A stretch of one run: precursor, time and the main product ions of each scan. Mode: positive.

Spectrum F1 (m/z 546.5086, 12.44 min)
strong (>30%): 283.2598
medium (5-30%): 337.1060 284.2657 227.1989 233.0801 89.0537
weak (<5%): 228.1967 254.0566 264.2507 191.0640 193.1283 97.0993 175.0286 263.9607 96.9116 179.1537 285.2697 337.0548 338.1014 164.9160 528.3989

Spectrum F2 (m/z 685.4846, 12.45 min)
strong (>30%): 117.0871 621.4174 447.2928 666.6364 233.1722 679.4597 157.1195 389.2492 505.3408 175.1259 186.1185 99.0758 448.2878 380.2424 682.5568 115.0726 554.3746 313.1973 409.7689 503.3234 619.4059 622.4288 563.3798 467.8100 291.2172 302.7047 234.1767 215.1577
medium (5-30%): 409.2745 351.2271 683.5132 677.4329 166.1245 331.2070 680.4659 438.2903

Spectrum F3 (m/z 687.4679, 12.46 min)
strong (>30%): 687.4683 679.4556 389.2480 175.1291 685.4405 283.2594 157.1197 247.8227 666.6371 302.2082 467.3136 438.2780 448.2960 117.0863
medium (5-30%): 410.2667 228.8141 563.3779 215.1425 685.5298 233.1702 380.2518 612.9174 621.4373 291.2165 622.4221 621.4066 680.4597 684.6287 447.2879 564.3785 495.3122 525.8547 667.7955 670.9595 604.4050 285.2747

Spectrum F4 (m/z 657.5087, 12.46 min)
strong (>30%): 309.2762 654.5352 311.2934 317.1750
medium (5-30%): 657.5150 655.5330 371.2546 373.2343 344.2197 179.1766 345.2401 653.5301 310.2741 343.2206 159.1125 445.2450 308.2610 345.1939 287.1216 343.2492 119.0795 293.1546 447.3013 227.1255
weak (<5%): 366.9484 338.1461 413.3996 113.0568 279.2001 301.1751 557.4647 330.2062 347.2278 109.0967 365.1302 217.1936

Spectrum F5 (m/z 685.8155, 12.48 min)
strong (>30%): 175.1298 233.1742 157.1164 447.2905 621.4129 117.0864 389.2486 679.4584 505.3336 506.3390 186.1185 563.3767 680.4565
medium (5-30%): 438.2884 115.0711 503.3106 619.3940 291.2198 409.7615 622.4219 666.6409 331.2063 467.3068 197.1103 215.1456 99.0767 101.0927 244.1607 400.2564 561.3615 313.1957 623.4215 403.2431 564.3921 683.6443 273.1855

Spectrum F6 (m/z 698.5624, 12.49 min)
strong (>30%): 698.5655 695.5831
medium (5-30%): 307.2620 695.5350 283.2627 696.6265 696.5777 387.2537 177.1086 696.5506 251.1362 124.0282 284.2715 247.1684 207.1275 636.4993 190.0137 401.2619 695.6799 397.2878 635.4971 151.1148 188.1497 377.9170 267.1611 628.4274 414.2693
weak (<5%): 385.2259 481.2058 227.2022 412.2558 151.1436 235.1595 353.2448 208.1376 308.2620

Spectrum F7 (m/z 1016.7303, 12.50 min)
strong (>30%): 1016.7314 1013.7530 233.1719
medium (5-30%): 1014.7715 291.2133 273.1964 159.1322 176.1295 679.4780 1014.2621 206.1372 331.2272 186.1220 911.6382 418.2898 158.1212 175.1296 444.8411 447.2974 737.5023 293.2005 271.2047 99.0765 329.2510 795.5407 157.1167 389.2419 790.6033 853.5664 1015.1620 115.0738 563.3746 505.3455 681.4702 418.7849 282.1857

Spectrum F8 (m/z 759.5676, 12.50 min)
strong (>30%): 175.1298 233.1730 679.4556 757.5864 445.2278 737.4955 244.1629 117.0864 505.3338
medium (5-30%): 447.2967 195.1460 186.1216 563.3740 215.1470 291.2127 467.3099 621.4133 157.1194 692.6110 331.2317 680.4627 99.0766 438.2996 349.2589 496.3241 101.0885 309.2728 133.0801 564.3823 622.4212 157.0951 390.2497 273.2032 407.3001 108.0819 332.2516

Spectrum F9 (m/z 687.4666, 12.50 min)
strong (>30%): 685.4363 687.4669 679.4645 409.2654 447.2921 389.2549 621.4181 233.1725 505.3288
medium (5-30%): 564.3805 283.2608 563.3863 380.2441 467.8083 409.7648 157.1199 186.1265 117.0873 390.2548 175.1317 273.1779 496.8210 438.2856 448.2928 371.2490 331.2048 680.4526 622.4150 445.2645 685.5385 495.3106 554.3631 619.4050 496.3187 467.3209 467.2952

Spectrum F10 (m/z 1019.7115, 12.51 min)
strong (>30%): 1016.7302 1019.7138 1017.2319 117.0846 1016.2341
medium (5-30%): 175.1276 795.5370 1017.7216 157.1208 233.1688 99.0782 101.0944 157.0976 1015.2596 737.5170 1017.7847 389.2562 368.7554 447.2910 563.3808 340.7500 235.1566 621.4048 159.1313 291.2111 331.2216 378.8229 272.1525 215.1418 244.1676 407.2906 99.0347 234.1745 563.8860 855.6183 748.6401

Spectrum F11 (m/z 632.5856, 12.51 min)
strong (>30%): 283.2615
medium (5-30%): 319.1812 347.2200 284.2632 255.2273 389.2500 365.1298 629.4959 111.1124 337.1048 496.3170 346.2422 345.2351
weak (<5%): 233.0732 320.1936 109.0654 337.2573 630.5106 199.1267 213.1650 286.2631 277.1354 226.9598 307.2803 616.0377 281.2366 395.0225 467.2999 298.9814 263.2391 318.1725 545.3512 309.8539 276.9864 317.8777 519.4291

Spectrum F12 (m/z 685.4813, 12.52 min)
strong (>30%): 175.1300 447.2916 117.0867 233.1724 505.3325 389.2493 679.4584 157.1202 621.4183 563.3752 291.2134 680.4616
medium (5-30%): 244.1638 448.2997 438.2927 371.2383 409.2697 302.2072 313.1941 137.1018 564.3834 331.2105 215.1558 157.0990 99.0758 186.1208 390.2573 496.3293 525.3450 503.3142 683.5467 273.1870 467.8082 666.6313 115.0713 429.7876

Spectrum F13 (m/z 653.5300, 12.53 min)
strong (>30%): 337.1017 653.5309
medium (5-30%): 338.1040
weak (<5%): 339.1091

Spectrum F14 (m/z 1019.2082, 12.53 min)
strong (>30%): 1019.2007 1016.7354 1016.2319 1017.2383
medium (5-30%): 117.0872 1015.2576 159.1344 244.1679 233.1753 273.1871 157.1187 795.5372 563.3731 969.6749 331.2294 389.2470 911.6620 251.1831 389.7836 853.5861 737.5063 425.3040 291.2190 796.5403 133.0874 158.1227 564.3785 157.0892 255.1563 100.0795 397.7698 541.3894 680.4573 337.0999 1013.3798 357.7692

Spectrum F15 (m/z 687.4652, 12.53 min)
strong (>30%): 685.4338 687.4623
medium (5-30%): 505.3323 447.2899 679.4606 115.0712 563.3762 117.0869 621.4178 233.1704 438.2841 448.2896 389.2500 244.1628 467.3075 409.2655 273.1830 186.1226 175.1312 467.8123 215.1387 554.3622 234.1770 622.4156 680.4626 409.7692
weak (<5%): 438.7906 445.2759 503.3147 197.1125 291.2123 331.2139 380.2455 564.3793 506.3318 623.4221

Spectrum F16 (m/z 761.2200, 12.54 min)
strong (>30%): 233.1697 563.3796 117.0877 175.1283 273.1828 157.1190 737.5021 291.2153 679.4659 447.2860 467.3019
medium (5-30%): 115.0708 206.1347 349.2608 215.1420 505.3345 621.4177 759.6042 186.1227 409.2768 690.5714 331.2324 215.1634 244.1599 583.3898 362.2511 407.2958 525.8501 390.2525 445.2318 177.1164 738.5037 389.2501 309.2233 437.2768 666.9592

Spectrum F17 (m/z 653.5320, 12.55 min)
strong (>30%): 337.1035 653.5334
medium (5-30%): 338.1077 651.5460
weak (<5%): 339.1083

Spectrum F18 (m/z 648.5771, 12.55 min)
strong (>30%): 337.1027 255.2296
medium (5-30%): 338.1039 283.2571
weak (<5%): 256.2364

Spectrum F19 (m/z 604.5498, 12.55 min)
strong (>30%): 255.2267 256.2301 365.1306
medium (5-30%): 283.2583 337.1145 233.0238 290.1870 191.1389 149.1320 135.1101 133.0796 213.1665 325.1913 215.1966 261.1445 563.3894 470.2533 310.3145 163.1382 255.1885 253.9093 282.3150 602.4333 239.1985 284.2706 151.0056 120.0767 322.2674 485.4151
weak (<5%): 366.0954

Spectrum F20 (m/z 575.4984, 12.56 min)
strong (>30%): 575.4977 337.1048
medium (5-30%): 338.1031 309.2791 135.0005 234.1555 261.1037 366.1433 310.2823 235.1265 365.1361 243.0991 303.0514 506.3305 573.4573 261.1575 339.1152 219.9639 289.1630 264.8874 283.2644 572.5289 216.9381 390.2405 496.2711 301.0949 263.1340 369.0004

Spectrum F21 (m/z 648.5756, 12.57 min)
strong (>30%): 337.1048 255.2317
medium (5-30%): 338.1058 256.2336
weak (<5%): 297.2749 283.2601

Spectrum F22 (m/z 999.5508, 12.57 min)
strong (>30%): 337.1023
medium (5-30%): 338.1082 685.4363

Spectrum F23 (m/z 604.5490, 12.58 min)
strong (>30%): 255.2290
medium (5-30%): 256.2350 261.1007 471.4541 602.5037 243.0994 277.1743
weak (<5%): 309.2781 197.0688 80.9423 123.1066 366.1365 516.3157 233.1102 257.2376 284.2695 311.3308 401.2339 283.2603 365.1376 290.1714 191.0382 291.1468 267.1486 377.3224 218.9230 391.0870 378.3157 163.0697 601.4667

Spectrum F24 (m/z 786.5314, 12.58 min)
strong (>30%): 124.0836
medium (5-30%): 307.2605 445.2247 783.5872 125.0805 784.5870 308.2625 586.5372 783.6368 262.2509 337.1102 191.1446
weak (<5%): 341.2334 313.2991 125.1115 256.2238 718.5978 99.0759 311.2235 280.2680 79.0498 446.2211 764.5173 472.3172 122.0619 485.3384 99.0400 453.8461 587.5767 333.1114 310.2760 765.1918 413.7267 784.1741

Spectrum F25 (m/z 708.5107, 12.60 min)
strong (>30%): 365.1323 607.3898 663.4467
medium (5-30%): 495.2686 551.3270 664.4496 366.1417 608.3975 552.3262 705.5637 609.3959
weak (<5%): 439.2018 496.2676 706.5673 665.4852 687.4724 686.7943 708.5093 553.3256 108.0833 365.2230

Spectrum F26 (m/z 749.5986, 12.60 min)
strong (>30%): 749.5886
medium (5-30%): 747.5856 255.2293 283.2633 311.2931 293.1665 495.3853 445.2196 687.4903 307.1844 407.3068 510.8113 273.1782 498.3824 330.6963 737.5119 211.0933 748.0461 317.2026 701.7800 436.2841 458.7965 377.2395 746.6789 95.0804 149.1176 187.1397 212.1397 335.2197 385.2975 478.3512 365.1342 407.3538 311.2493 336.2967 341.1881

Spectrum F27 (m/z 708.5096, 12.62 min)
strong (>30%): 365.1337 607.3896 663.4536 551.3218 495.2621
medium (5-30%): 366.1363 608.3926 664.4596 552.3342 705.5609 665.4556 496.2632 553.3293 439.2044 706.5710 686.7894 337.0998 690.6344
weak (<5%): 455.3174 187.1477 609.3914 467.3134 205.1175 375.3661 687.1598 686.4622 640.9213 175.1091 583.3922

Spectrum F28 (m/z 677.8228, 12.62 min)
strong (>30%): 663.4510 607.3890 365.1334
medium (5-30%): 664.4528 337.1021 551.3268 608.3922
weak (<5%): 366.1358 338.1044

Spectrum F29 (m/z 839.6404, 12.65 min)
strong (>30%): 839.6395 117.0868 837.6522 175.1316 115.0714
medium (5-30%): 233.1693 176.1141 306.1986 291.2138 706.6474 583.8933 447.2829 337.0995 173.1286 302.2097 566.8892 147.1113 195.7945 389.2402 837.7214 564.3760 197.1123 309.2317 305.8652 177.1161 437.2981 563.3668 301.2118 367.2638 497.8258 213.1616 178.1179 325.2108 496.8343 99.0812 244.1685

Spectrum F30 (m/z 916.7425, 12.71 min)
strong (>30%): 309.2795 916.7410
medium (5-30%): 913.6896 310.2812 195.1330 353.3002 369.2160 229.1887 95.0790 781.6033 485.0133 115.0736 231.1508 447.3345 914.7149 397.3265 133.0981 410.2732 495.3359 914.6664
weak (<5%): 329.2513 187.1070 404.2434 783.5257 489.2473 595.4037 871.6362 370.2371 285.2100 209.1347 231.0169 349.1926 577.4828 577.4306 310.2429 882.6995

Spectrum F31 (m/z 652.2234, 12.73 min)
strong (>30%): 337.1028
medium (5-30%): 338.1066
weak (<5%): 255.2281

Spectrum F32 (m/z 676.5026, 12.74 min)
strong (>30%): 365.1350 337.1021
medium (5-30%): 663.4501 366.1368 607.3907 551.3299 175.1300 233.1696 338.1073
weak (<5%): 226.9477 447.2936

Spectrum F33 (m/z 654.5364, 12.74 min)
strong (>30%): 337.1024 338.1059
medium (5-30%): 654.5355 339.1173 307.2600
weak (<5%): 651.5518 317.1685 309.2809 652.5531

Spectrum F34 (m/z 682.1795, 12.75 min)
strong (>30%): 365.1344 337.1031
medium (5-30%): 663.4545 175.1301 366.1379 117.0869 233.1720 447.2917 505.3341 664.4564 186.1205 389.2496 563.3793 607.3938 621.4193 679.4600 157.1196 338.1048 215.1426 115.0723 551.3251 608.3928 244.1620 331.2133 291.2132 467.3084 380.2469 665.4598 680.4583 438.2850 273.1881
weak (<5%): 313.1978 448.3001 349.2563 622.4232 157.0997

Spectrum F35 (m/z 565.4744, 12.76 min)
strong (>30%): 565.4806
medium (5-30%): 226.9469 337.1012 262.2465 563.3704 550.5396 329.0898 563.4719 562.3863 225.0059 280.2608 107.0827 296.9469 262.2704 261.1046 158.9649

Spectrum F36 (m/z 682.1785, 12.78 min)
strong (>30%): 365.1344 337.1031
medium (5-30%): 366.1386 447.2906 663.4541 175.1305 233.1723 607.3937 664.4578 679.4586 117.0877 505.3323 563.3762 186.1205 389.2491 621.4167 115.0713 291.2143 244.1599 608.3896 338.1068 157.1193 448.2969 99.0777 215.1416 371.2415 680.4656
weak (<5%): 367.1379 438.2865 467.3063 273.1819 551.3289 351.2184 409.2671 496.3354 622.4208

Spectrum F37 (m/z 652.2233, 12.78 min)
strong (>30%): 337.1031
medium (5-30%): 338.1046
weak (<5%): 255.2301

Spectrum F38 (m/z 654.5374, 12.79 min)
strong (>30%): 337.1033 338.1090
medium (5-30%): 654.5289 652.5531 339.1100 651.5495 317.1755
weak (<5%): 651.5085 307.2592 277.1875 183.0988

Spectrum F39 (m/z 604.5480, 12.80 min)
strong (>30%): 255.2286
medium (5-30%): 256.2312 295.2009 283.2618 365.1290 255.1907 297.2749 261.1415 284.2620 291.1940
weak (<5%): 196.1237 296.2004 215.1753 318.2015 602.4149 195.0961 517.2950 205.0237

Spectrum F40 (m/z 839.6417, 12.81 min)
strong (>30%): 839.6539 837.7318 836.7100 157.1206 233.1716 117.0904 175.1295
medium (5-30%): 583.3886 837.6549 447.3163 496.3244 554.3668 244.1600 389.2547 311.2891 795.5426 835.7078 312.2913 609.9525 131.0679 186.1220 204.1823 680.4625 215.1615 279.1981 719.4984 166.1298 430.9105 137.1065 387.2847 438.2798 268.2307 606.4450 248.1603 149.1261 581.4105

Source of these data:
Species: Homo sapiens
Mass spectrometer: maXis
Study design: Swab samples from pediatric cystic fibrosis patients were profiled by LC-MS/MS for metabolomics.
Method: maXis LC-MS/MS
Clinical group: pediatric cystic fibrosis
Title: Pediatric CF samples
